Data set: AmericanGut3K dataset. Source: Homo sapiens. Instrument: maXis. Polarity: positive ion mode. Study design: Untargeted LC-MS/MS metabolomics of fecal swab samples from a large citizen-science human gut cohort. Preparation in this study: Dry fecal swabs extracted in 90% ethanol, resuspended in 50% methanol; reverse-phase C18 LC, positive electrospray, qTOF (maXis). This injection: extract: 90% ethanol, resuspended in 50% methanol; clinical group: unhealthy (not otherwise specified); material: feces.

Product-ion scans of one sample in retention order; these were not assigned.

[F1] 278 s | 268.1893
ProductMz Abund
268.1865 100
118.9829 11
197.0278 11
161.0591 9
122.0710 8
133.1024 7
170.0565 7
81.0326 7
113.0987 7
125.0938 7
184.0949 7
169.1004 6
251.1050 6
112.0869 6
251.1601 6
123.0786 5
228.9691 5
95.0599 5
209.0745 5

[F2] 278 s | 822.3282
ProductMz Abund
822.3247 100
133.0875 13
397.2682 9
216.0352 8
819.3734 7
492.2509 6
744.1981 6
357.2833 6
721.0201 6
682.7807 5
532.7104 5
241.1485 5
587.7484 5
147.0445 5
362.9618 5
117.0885 5
368.1829 5
453.2748 5
594.2303 5
239.1481 5
629.2708 5
701.3223 5
157.1325 4
187.1472 4
165.1571 4
382.1764 4
386.1256 4
483.2215 4
596.0418 4
631.2770 4
290.0547 4
531.2723 4
573.3029 4
669.7987 4
215.0373 4
432.1212 4

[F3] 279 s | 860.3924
ProductMz Abund
860.3904 100
385.0933 90
429.1180 34
386.0940 28
341.0638 18
193.0503 18
843.3575 17
149.0208 11
89.0602 11
133.0847 11
844.3730 8
219.0688 8
430.1174 8
177.1156 7
360.0706 6
159.1121 6
359.0722 6
209.1517 6
600.3562 5
586.2982 5
737.6811 5
237.0715 5
506.1817 5
517.0495 5
807.1594 5
263.1077 5
517.1661 5
591.1847 5
372.6799 5
412.1879 5
467.2260 5
543.3137 5
211.0927 5
326.1263 5
416.0908 5
541.0164 5

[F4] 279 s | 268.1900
ProductMz Abund
268.1863 100
136.0690 11
224.0585 9
225.1512 8
109.0997 7
111.0798 6
253.1079 6
157.1035 6
171.0641 6
251.1996 6
163.1496 5
183.1754 5
183.0324 4

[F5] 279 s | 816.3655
ProductMz Abund
385.0903 100
816.3649 92
193.0490 32
221.1377 23
180.1020 18
796.4592 14
142.9379 14
275.1749 13
291.1721 13
811.4854 13
386.0944 13
475.1552 12
704.7618 12
588.3109 12
234.1531 11
781.3319 11
189.1750 11
302.1626 11
385.0429 11
399.1016 11
441.0594 11
392.3097 10
115.0746 10
352.2240 10
429.1270 10
756.0484 10
133.0856 10
289.1544 10
406.2365 10
628.9900 10
655.6595 10
780.1902 10
288.9143 9
473.1440 9
474.2860 9
186.8947 9

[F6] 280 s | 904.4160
ProductMz Abund
385.0905 100
904.4232 57
429.1208 36
193.0502 27
386.0957 22
887.3978 19
473.1562 14
133.0876 13
359.0760 13
89.0608 12
149.0263 10
430.1161 10
152.0676 7
177.1124 7
346.1161 7
776.0776 7
280.9280 7
341.0689 7
901.7974 6
312.2443 6
777.2826 6
313.0793 6
441.6742 6
885.9585 6
145.1038 5
199.1250 5
220.1475 5
473.3146 5
708.8212 5
423.1198 5
639.6776 5
485.1841 5
119.0891 5
398.1681 5
338.0646 5
194.0466 5

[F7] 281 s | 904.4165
ProductMz Abund
385.0906 100
904.4097 85
193.0489 26
429.1150 23
430.1286 19
887.3988 17
386.0989 14
194.0522 11
473.1491 10
431.1433 9
517.1834 9
901.4806 9
133.0846 8
342.0746 8
397.2638 8
509.2604 8
652.7669 8
207.1384 7
265.8238 7
470.2639 7
579.2777 7
661.7107 7
237.0501 7
264.0973 7
823.2376 7
325.1163 7
362.7481 7
448.9542 7
839.3134 7
853.2170 7
901.7020 7
383.7495 6
440.0770 6
89.0570 6
359.0712 6
151.1100 6

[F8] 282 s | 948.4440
ProductMz Abund
948.4526 100
385.0881 94
89.0590 43
386.0913 32
193.0478 22
429.1222 22
325.1104 21
341.0687 18
401.2426 15
510.2657 15
159.1202 15
142.9475 12
299.1150 12
430.1362 12
639.3705 12
133.0871 12
901.3572 12
177.1115 11
373.1973 11
421.1775 11
442.2448 11
866.3359 11
930.0199 11
493.0501 10
791.3471 10
377.9410 10
473.1574 10
518.2264 10
852.5865 10
134.0879 10
159.1023 10
177.0923 10
289.1589 10
359.0792 10
463.7075 10
501.7168 10

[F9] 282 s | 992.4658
ProductMz Abund
385.0888 100
992.4764 42
429.1306 30
193.0504 24
386.0943 18
118.0871 16
341.0669 14
351.1380 13
832.9917 13
847.6738 12
799.3793 11
430.1299 11
449.0917 11
746.3478 11
117.0924 10
149.0248 10
404.1071 10
359.0917 10
493.2448 9
815.4343 9
404.2178 9
694.3271 9
707.7643 9
990.5316 9
177.1111 9
366.1797 9
616.0069 9
833.7488 9
297.9703 8
364.1726 8
550.2349 8
895.2849 8
237.0704 8
193.1427 8
225.0590 8
247.0921 8

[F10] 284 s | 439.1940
ProductMz Abund
439.1970 100
319.1507 30
385.3113 22
379.1642 19
119.0837 18
403.3169 18
280.1429 17
177.1283 14
259.1378 13
386.3148 12
126.0935 11
223.8219 11
215.1842 10
289.1489 10
380.1703 9
183.1192 9
210.1445 9
354.8684 9
109.1029 8
198.1442 8
83.0864 8
340.1275 8
157.1257 8
159.1187 8
293.2053 8
350.1645 8
242.1366 7
362.0986 7
425.2840 7
115.0485 7
167.1075 7
273.1393 7
134.0804 7
233.1044 7
187.1541 6
245.0905 6

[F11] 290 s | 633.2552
ProductMz Abund
633.2561 100
299.1386 49
255.1120 12
301.1544 9
221.1370 6
429.1594 6
269.1317 6
271.1436 5
89.0607 5
300.1379 5
508.2235 5
273.1196 5
283.1101 5
587.2911 5
187.0917 4
589.3002 4
327.1370 4
624.7310 4
207.0508 4
133.0896 4
183.0919 4
201.0421 4
333.1358 4
211.0885 4
282.1370 4
429.1931 4
541.6769 4
302.1281 4
353.1953 4
625.3356 4
326.1266 3
491.2081 3
505.2036 3
166.0952 3
336.1392 3
411.1437 3

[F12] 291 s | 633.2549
ProductMz Abund
633.2556 100
299.1361 35
301.1603 18
164.0944 14
301.1197 14
271.1467 13
589.3135 13
318.1363 11
226.1074 10
123.0819 10
585.2710 10
613.2457 9
285.1259 9
628.0270 9
631.2784 9
354.2533 8
587.2839 8
429.1422 8
509.2673 8
509.2909 8
455.1737 8
277.1925 7
507.7874 7
241.0705 7
325.1611 7
347.1307 7
437.2350 7
493.2288 7
550.7809 7
615.8395 7
233.1030 7
278.1956 7
282.1381 7
351.1463 7
113.8954 7
195.9168 7

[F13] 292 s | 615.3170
ProductMz Abund
615.3088 100
313.1518 73
325.1534 47
202.0839 36
613.2866 28
491.2346 21
540.0128 19
490.2326 16
413.9744 14
613.3718 12
383.1220 12
446.2395 12
422.2499 12
89.0574 11
280.1429 10
413.2395 10
431.2432 10
314.1620 9
313.0754 9
385.0813 9
465.2045 9
531.3454 9
159.0293 8
190.9491 8
203.0888 8
255.1175 8
326.1730 8
131.0826 8
246.9272 8
415.2426 8
475.3079 8
146.0561 8
228.0746 8
257.1567 8
491.3079 8
532.2350 8

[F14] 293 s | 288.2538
ProductMz Abund
288.2510 100
153.1296 26
242.2443 15
88.0766 14
213.1501 14
244.1349 9
129.1004 8
193.1116 7
243.1005 7
125.1315 7
249.0655 7
269.1831 6
153.1096 6
226.0263 6
147.1136 5
211.0550 5
223.1107 5
256.9400 5
270.2376 5
167.1451 5
242.1203 5
113.0633 4
125.0843 4
253.1718 4
265.0552 4

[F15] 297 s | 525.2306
ProductMz Abund
525.2320 100
465.2078 19
467.2216 8
341.2893 8
272.0901 7
325.2236 7
324.1562 6
86.0955 6
225.1229 6
312.1241 6
523.3817 6
77.0850 5
162.1338 5
473.2927 5
91.0503 5
200.2202 5
260.0159 5
283.1524 5
353.6894 5
145.1048 5
147.0823 5
405.1934 5
407.1877 5
286.1471 5
309.0999 5
315.1406 5
324.9417 5
255.2164 4
386.8755 4
424.1715 4
466.2076 4
239.0502 4
406.2054 4
515.2855 4
523.2372 4
204.1431 4

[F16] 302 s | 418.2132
ProductMz Abund
289.1574 100
130.0658 94
418.2109 51
229.1327 34
301.1508 27
391.1487 16
290.1572 15
214.1503 10
173.0872 8
414.1563 8
127.0391 7
185.1694 7
355.1382 7
230.1390 7
407.1502 7
247.0497 6
289.1003 6
128.0505 6
105.0685 6
172.1102 5
258.1982 5
271.1468 5
409.1577 5
134.0547 5
259.1434 5
317.2031 5
131.0656 5
212.0904 5
232.1227 5
258.1263 5
263.0779 5
393.1759 5
184.1046 4
381.3138 4
399.3026 4
268.9576 4

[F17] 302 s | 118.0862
ProductMz Abund
118.0863 100
76.9249 5

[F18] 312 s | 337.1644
ProductMz Abund
337.1614 100
335.1893 19
277.1430 17
169.1066 12
324.1539 11
193.0494 9
195.1242 9
295.0164 8
240.9818 8
171.1161 7
335.2274 7
273.0211 7
152.0709 7
151.0966 6
209.1152 5
222.9704 5

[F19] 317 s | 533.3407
ProductMz Abund
98.9843 100
267.1723 19
531.3516 10
531.3104 9
268.1725 9
116.9988 8
213.1611 8
397.4159 8
356.1982 7
401.1704 6
231.1728 6
135.1180 6
530.3305 6
121.0700 5
100.9926 5
112.0832 5
123.1142 5
212.0909 5
457.2023 5
519.2125 5
177.1120 5
345.1590 5
351.1419 5
118.0817 4
217.1229 4
227.1051 4
81.0703 4
88.1123 4
192.1033 4
366.1907 4
472.2051 4
529.3406 4
117.0707 4
201.1452 4
359.2944 4
531.2422 4

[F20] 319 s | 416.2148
ProductMz Abund
119.0852 100
135.0818 15
120.0897 11
416.2161 5
281.1388 5
85.0286 5
129.0536 3

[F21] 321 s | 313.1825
ProductMz Abund
313.1805 100
91.0558 64
199.0434 34
93.0684 19
275.2083 19
79.0410 18
192.1065 18
117.0285 17
133.1031 17
159.1031 17
199.1718 16
251.1768 16
83.0882 15
86.1085 15
211.1627 15
89.0417 14
169.0336 14
311.2660 14
159.0128 13
97.1015 13
259.2118 12
311.2431 12
92.0535 12
279.2227 12
185.0268 11
295.2066 11
242.2179 10
279.1270 10
81.0323 9
98.9822 9

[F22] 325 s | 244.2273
ProductMz Abund
202.2182 100
244.2249 98
203.2227 21
184.2047 14
226.2168 9
144.9458 7
200.2017 6
227.1978 6
148.0599 5
242.2761 5
118.0786 5
171.0333 5
211.9396 5
174.1855 5
153.0690 4
186.1087 4
184.2382 4

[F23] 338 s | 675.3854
ProductMz Abund
349.1805 100
351.1955 19
362.1774 16
367.1913 15
335.1661 14
361.2333 11
478.7408 11
340.2291 11
229.1277 10
599.3026 10
317.7010 9
129.0643 9
264.1822 9
279.8220 9
555.3069 9
252.2006 9
594.3438 9
107.0829 8
535.3174 8
575.3773 8
289.1620 8
330.2059 8
371.1747 8
500.3210 8
550.2414 8
541.3052 8
548.2504 8
615.3870 8
163.1149 7
179.0939 7
183.1087 7
367.1257 7
262.0892 7
365.1688 7
139.1118 7
238.1188 7

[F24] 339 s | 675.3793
ProductMz Abund
349.1841 100
350.1890 30
599.3049 19
539.2998 17
480.2628 14
359.2277 13
133.0872 13
323.8417 13
673.0641 12
145.0506 12
197.1396 11
517.2070 11
335.1640 11
615.3483 11
287.1808 10
299.2081 10
540.8392 10
646.3915 10
202.0862 10
239.1863 10
419.2061 10
94.0713 10
97.0663 10
351.1696 10
565.2927 10
131.0723 9
345.2217 9
349.2520 9
121.0951 9
385.1756 9
118.0847 9
184.0695 9
185.0937 9
227.0927 9
299.1463 9
313.1810 9

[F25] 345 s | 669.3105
ProductMz Abund
669.3051 100
667.3303 57
609.2981 22
607.3082 13
549.2649 13
610.2876 11
487.2670 9
227.1807 9
133.0879 8
427.2428 8
550.2674 7
285.2218 7
547.2905 6
185.1286 5
287.2041 5
171.1148 5
130.0761 4
369.1990 4
429.2143 4
159.1143 4
608.3032 4
327.2138 4
177.1142 3
89.0578 3
147.1145 3
253.1188 3
385.1816 3
367.2254 3
489.2578 3
371.1634 3
489.2290 3
528.2622 3
221.1373 3
638.3944 3
490.2473 3
565.5839 3

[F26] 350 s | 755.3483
ProductMz Abund
755.3506 100
753.3621 51
635.2992 16
455.2441 14
159.1187 13
753.4901 13
695.3364 11
575.2714 10
133.0849 10
694.3514 10
633.3298 8
453.2585 8
696.3144 8
157.0990 8
333.2159 8
635.3594 7
692.4107 7
693.3533 7
185.1349 6
515.4260 6
393.2194 6
515.2585 6
636.3087 6
253.1911 6
423.2381 6
699.3329 6
752.4918 6
142.0778 6
298.2136 6
371.1613 6
576.2928 6
752.1148 6
457.2519 6
515.3037 6
516.2733 6
175.1022 5

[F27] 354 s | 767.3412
ProductMz Abund
767.3475 100
707.3248 18
527.2665 18
647.3125 12
467.2422 11
133.0857 8
528.2528 8
407.2205 8
221.1365 8
185.1342 7
688.5292 7
87.0426 6
116.0766 6
171.1152 6
326.2134 6
287.1877 6
325.2155 6
745.3270 5
158.1063 5
167.1123 5
764.3437 5
89.0632 5
271.1566 5
458.2816 5
700.0651 5
239.1842 5
270.1552 5
764.6978 5
765.4753 5
648.2863 5
347.1886 5
534.9109 5
649.3625 5
715.0350 5
727.3458 5
763.7323 5

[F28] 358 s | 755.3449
ProductMz Abund
753.4976 100
755.3483 80
753.3754 24
695.3270 18
253.1953 8
313.2181 5
696.3424 5
254.1992 5
635.3008 4
633.3252 4
636.3085 4
395.2184 4
693.3444 4
515.2535 3
197.1320 3
184.1257 3

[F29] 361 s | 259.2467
ProductMz Abund
230.2489 100
240.2323 57
259.2469 51
231.2502 23
212.2358 21
241.2335 8
176.1282 6
90.0554 6
213.2404 5
254.9676 4
110.1030 3

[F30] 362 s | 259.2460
ProductMz Abund
230.2489 100
259.2450 61
240.2319 33
212.2367 22
231.2515 20
241.2356 9
232.2048 5
245.8378 5
256.1296 4
86.1023 3
213.2489 3

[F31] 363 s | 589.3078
ProductMz Abund
299.1399 100
180.1024 29
303.1718 22
300.1439 15
289.2155 10
589.3018 9
229.1965 8
464.2172 8
271.1443 8
529.2969 7
469.2778 7
147.1165 6
225.1022 6
409.2555 5
305.1826 4
133.1009 4
304.1714 4
177.1114 4
149.1333 4
119.0844 3
159.1196 3
230.1973 3
530.3085 3
211.0837 3

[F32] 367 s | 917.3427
ProductMz Abund
577.1339 100
578.1389 36
149.0237 17
385.0930 10
193.0505 9
579.1407 7
825.5526 4
341.0718 3

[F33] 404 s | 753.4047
ProductMz Abund
753.4058 100
751.5153 29
751.4252 21
693.3803 17
633.3614 9
513.3188 8
573.3326 8
694.3874 7
453.2967 5
574.3441 4
691.3986 4
634.3651 4
121.0985 3
750.4283 3
750.5073 3
177.1130 3
157.1238 2
393.2728 2
749.4558 2
749.4172 2
95.0868 2
89.0628 2
157.1048 2
173.1325 2
511.3291 2
149.1348 2
749.9548 2
247.2093 1
133.0871 1
256.2203 1
454.3152 1
525.3019 1
729.4296 1
178.1166 1
604.4269 1
631.3788 1

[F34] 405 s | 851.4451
ProductMz Abund
851.4419 100
611.3574 15
491.3203 14
848.5331 9
145.1004 9
671.3730 8
732.4141 8
849.5511 7
551.3443 7
849.4844 7
791.4497 6
733.4301 6
731.3923 6
848.4718 6
147.1151 6
163.0999 5
247.2088 5
741.5355 5
124.0778 5
593.9994 4
552.3474 4
811.6085 4
133.0879 4
177.1308 4
241.2016 4
493.2929 4
613.3602 4
337.8445 4
612.3579 4
673.3984 4
848.2850 4
125.0800 4
203.1178 4
393.7802 4
646.3215 4
661.4844 4

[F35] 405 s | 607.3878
ProductMz Abund
607.3854 100
605.4189 54
133.0867 46
89.0607 25
177.1144 23
596.3978 22
604.9003 20
605.3659 16
232.1270 15
596.8979 14
276.1594 14
604.4355 13
345.2478 12
166.0889 9
188.1055 9
604.9398 9
473.2821 7
271.2568 7
604.3505 7
309.1908 6
102.0681 6
309.2787 6
184.0746 6
321.2424 6
419.2245 5
233.1936 5
279.1977 5
495.2564 5
597.4142 5
129.0523 5
259.1791 5
372.2469 5
604.0202 5
553.3138 5

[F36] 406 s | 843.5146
ProductMz Abund
839.4407 100
840.4453 88
839.5664 41
841.4479 41
840.5707 36
479.3205 23
780.4266 19
841.5801 18
719.4045 14
720.4116 13
143.0820 13
779.4249 12
599.3574 12
147.1177 11
539.3499 11
725.4459 10
600.3656 10
87.0422 9
291.2309 9
826.4453 9
839.3580 9
541.3330 9
659.3918 9
592.3559 9
661.3904 8
223.0978 8
177.1190 8
757.4014 8
841.9533 8
721.3795 7
540.3344 7
806.8710 7
265.1762 7
449.2729 7
121.1020 7
321.2461 7

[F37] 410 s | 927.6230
ProductMz Abund
927.6217 100
925.4763 31
923.6812 6
865.4475 5
924.4947 5
685.3956 4
805.4326 4
625.3742 3
923.4991 3
866.4639 3
745.4170 3
924.6611 2
806.4312 2
133.0860 2
89.0605 2
177.1128 2
505.3289 2
746.4133 2
626.3654 2
566.3596 2
565.3400 2
863.4778 1
867.4601 1
85.1026 1
145.1033 1
686.3944 1
506.3209 1
683.4247 1
131.0722 1
803.4802 1
807.4376 1
925.5881 1
623.3925 1

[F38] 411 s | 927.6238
ProductMz Abund
927.6232 100
925.4776 37
923.6674 6
865.4559 5
685.3875 5
923.5036 4
924.5071 4
924.6720 3
89.0592 2
565.3522 2
866.4636 2
625.3694 2
745.4025 2
505.3269 2
133.0847 2
803.4461 2
686.3934 2
746.4150 2
805.4230 2
806.4428 1
199.1474 1
925.6808 1
626.3799 1

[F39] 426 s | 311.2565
ProductMz Abund
311.2552 100
109.1023 11
309.2730 9
190.0695 8
183.0874 7
309.1321 7
289.1546 7
269.2988 6
117.0741 6
171.1012 6
199.1639 6
123.1210 6
293.2852 5
139.1043 5
171.1738 5
282.2812 5
81.0688 5
295.2827 4
171.1343 4
296.2879 4
281.0143 3

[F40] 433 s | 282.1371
ProductMz Abund
252.1281 100
282.1387 92
264.1250 67
242.2831 45
253.1318 42
241.1195 32
222.1261 29
123.1197 28
206.0782 28
229.1228 25
186.0752 21
242.1353 21
221.1447 20
224.9724 19
207.0919 18
183.1102 17
211.0775 17
230.1348 17
178.0752 16
95.0866 15
222.0772 14
155.0707 14
153.0700 13
83.0841 12
195.1827 12
89.0611 12
115.0722 12
167.0639 12
205.0797 12
243.1189 11
266.2804 11
219.0954 11
259.1397 11
263.2345 11
133.0877 10
224.0928 10
